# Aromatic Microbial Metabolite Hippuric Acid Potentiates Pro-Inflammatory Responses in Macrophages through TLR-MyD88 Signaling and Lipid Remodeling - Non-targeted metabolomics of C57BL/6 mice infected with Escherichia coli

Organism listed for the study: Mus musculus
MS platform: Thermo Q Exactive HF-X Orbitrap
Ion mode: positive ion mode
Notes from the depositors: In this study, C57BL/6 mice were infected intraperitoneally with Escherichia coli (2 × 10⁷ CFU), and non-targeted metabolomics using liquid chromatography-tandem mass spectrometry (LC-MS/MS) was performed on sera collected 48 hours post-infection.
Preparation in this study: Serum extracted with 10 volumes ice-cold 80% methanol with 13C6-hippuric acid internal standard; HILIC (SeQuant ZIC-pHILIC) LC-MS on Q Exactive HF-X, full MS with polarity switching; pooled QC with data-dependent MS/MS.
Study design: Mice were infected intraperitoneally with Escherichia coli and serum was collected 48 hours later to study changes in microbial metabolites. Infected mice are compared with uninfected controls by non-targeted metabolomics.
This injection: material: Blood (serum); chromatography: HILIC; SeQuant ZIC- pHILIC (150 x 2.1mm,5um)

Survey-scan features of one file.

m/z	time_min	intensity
510.768	16.53	1.7e5
350.777	16.53	1.5e5
442.830	16.53	1.4e5
421.174	16.53	1.2e5
252.883	16.54	1.1e6
290.839	16.54	4.2e5
277.095	16.54	4.1e5
312.821	16.54	4.1e5
254.882	16.54	1.5e5
456.742	16.54	1.3e5
428.848	16.56	2.0e5
488.785	16.56	1.8e5
157.086	16.56	1.3e5
458.804	16.56	1.2e5
526.742	16.56	1.1e5
236.910	16.58	1.9e6
450.830	16.58	3.3e5
238.908	16.58	1.3e5
172.134	16.60	2.3e6
472.812	16.60	3.3e5
142.027	16.60	1.2e5
494.794	16.62	2.7e5
125.038	16.62	1.8e5
122.082	16.64	5.4e6
434.856	16.64	5.9e5
209.069	16.64	2.2e5
610.820	16.64	1.9e5
632.802	16.64	1.4e5
124.097	16.66	3.4e6
258.892	16.66	1.1e6
478.820	16.66	2.3e5
588.838	16.66	1.8e5
412.874	16.68	6.4e5
456.838	16.68	4.2e5
390.892	16.68	2.3e5
111.056	16.70	1.2e5
176.975	16.72	2.7e5
286.881	16.72	1.6e5
61.040	16.73	1.6e6
264.899	16.73	5.1e5
